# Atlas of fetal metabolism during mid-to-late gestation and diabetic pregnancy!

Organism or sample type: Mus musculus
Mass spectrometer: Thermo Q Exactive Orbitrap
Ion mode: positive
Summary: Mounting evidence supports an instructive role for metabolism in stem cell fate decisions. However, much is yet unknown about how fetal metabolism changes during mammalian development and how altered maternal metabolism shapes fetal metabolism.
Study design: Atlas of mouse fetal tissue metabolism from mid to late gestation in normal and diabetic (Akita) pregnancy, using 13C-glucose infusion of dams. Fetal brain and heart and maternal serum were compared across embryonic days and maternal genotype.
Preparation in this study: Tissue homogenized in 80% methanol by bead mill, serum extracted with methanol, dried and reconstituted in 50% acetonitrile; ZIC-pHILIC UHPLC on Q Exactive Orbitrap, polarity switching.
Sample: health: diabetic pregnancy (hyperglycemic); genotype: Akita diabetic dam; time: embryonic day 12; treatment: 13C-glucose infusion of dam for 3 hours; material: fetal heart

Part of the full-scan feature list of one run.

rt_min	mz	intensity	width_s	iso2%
16.31	144.0426	6.3e3	195	-
16.31	239.1482	5.8e3	161	-
16.31	299.2570	5.2e3	86	-
16.31	211.8489	5.1e3	41	-
16.31	372.0322	5.1e3	20	-
16.31	116.1070	4.7e3	27	-
16.31	294.0243	4.6e3	34	-
16.36	212.1257	4.2e4	20	-
16.36	251.9772	1.7e4	195	-
16.36	221.0165	1.2e4	215	-
16.36	375.9361	1.2e4	205	-
16.36	445.1635	7.7e3	290	-
16.36	205.1178	5.2e3	71	-
16.36	91.0541	5.1e3	120	-
16.36	253.9662	4.7e3	137	-
16.36	100.0395	4.6e3	20	-
16.36	394.1877	4.5e3	54	-
16.36	314.1782	4.4e3	24	-
16.36	234.0642	4.2e3	31	-
16.43	212.1172	1.2e4	48	-
16.43	157.0281	1.2e4	438	-
16.43	269.0035	9.8e3	181	-
16.43	280.9828	6.8e3	185	-
16.43	140.0209	6.1e3	270	-
16.43	124.0411	6.0e3	195	-
16.43	275.9773	5.9e3	120	-
16.43	335.9058	4.8e3	17	-
16.43	179.1062	3.7e3	41	-
16.48	197.0164	7.0e4	202	-
16.48	346.9806	1.4e4	167	-
16.48	180.0023	8.4e3	144	-
16.48	254.0626	7.7e3	168	-
16.48	155.9897	5.4e3	106	-
16.48	129.0657	5.0e3	75	-
16.48	299.9555	4.6e3	24	-
16.48	216.1953	4.2e3	30	-
16.53	351.9360	1.9e4	185	-
16.53	215.9728	1.8e4	192	-
16.53	233.9670	1.1e4	168	-
16.53	199.9795	7.3e3	174	-
16.53	261.9451	5.8e3	205	-
16.53	194.0977	5.5e3	103	-
16.53	94.0654	4.7e3	76	-
16.53	90.1110	4.1e3	34	-
16.59	274.9930	2.2e4	198	-
16.59	209.0684	2.1e4	226	-
16.59	250.9934	2.1e4	181	-
16.59	212.0533	2.1e4	27	-
16.59	418.8916	1.4e4	188	-
16.59	335.1567	4.8e3	17	-
16.59	213.1842	4.6e3	75	-
16.59	304.9861	3.9e3	34	-
16.65	273.9591	4.7e4	191	-
16.65	198.0005	3.4e4	215	-
16.65	212.0718	1.3e4	24	-
16.65	300.9220	1.0e4	181	-
16.65	450.0090	9.0e3	184	-
16.65	271.0895	6.8e3	181	-
16.65	256.9825	6.0e3	171	-
16.71	258.1188	6.8e4	48	-
16.71	277.9566	7.9e3	195	-
16.71	240.0473	6.0e3	144	-
16.71	198.0163	5.7e3	65	-
16.71	165.0701	5.5e3	44	-
16.71	232.1901	4.5e3	37	-
16.76	378.8992	9.3e3	191	-
16.76	359.9206	5.8e3	151	-
16.76	282.9241	4.4e3	24	-
16.76	100.0395	4.2e3	17	-
16.82	247.9819	8.8e3	185	-
16.82	304.9357	8.2e3	260	-
16.82	245.0192	5.8e3	133	-
16.82	80.0499	4.8e3	68	-
16.82	125.0959	4.7e3	27	-
16.82	371.3142	3.9e3	24	-
16.88	173.0165	1.5e4	178	-
16.88	260.9968	9.5e3	154	-
16.88	201.1119	8.2e3	313	-
16.88	360.9011	5.1e3	65	-
16.94	212.1366	1.8e4	58	-
16.94	199.9954	1.4e4	202	-
16.94	545.9970	5.9e3	157	-
16.99	223.9793	6.2e3	174	-
16.99	321.9115	5.4e3	51	-
16.99	118.1002	5.1e3	106	-
16.99	221.0735	5.0e3	147	-
16.99	189.1225	4.3e3	44	-
17.05	374.9021	1.8e4	188	-
17.05	178.9682	1.4e4	140	-
17.05	216.0475	6.8e3	150	-
17.05	174.0130	6.6e3	82	-
17.05	219.9706	6.0e3	144	-
17.11	296.9251	2.8e4	181	-
17.11	174.0005	1.6e4	191	-
17.11	196.9664	1.2e4	178	-
17.11	156.0023	8.8e3	147	-
17.11	222.9456	7.9e3	212	-
17.11	137.0805	5.5e3	68	-
17.11	388.3407	4.4e3	38	-
17.16	143.0392	1.3e5	242	-
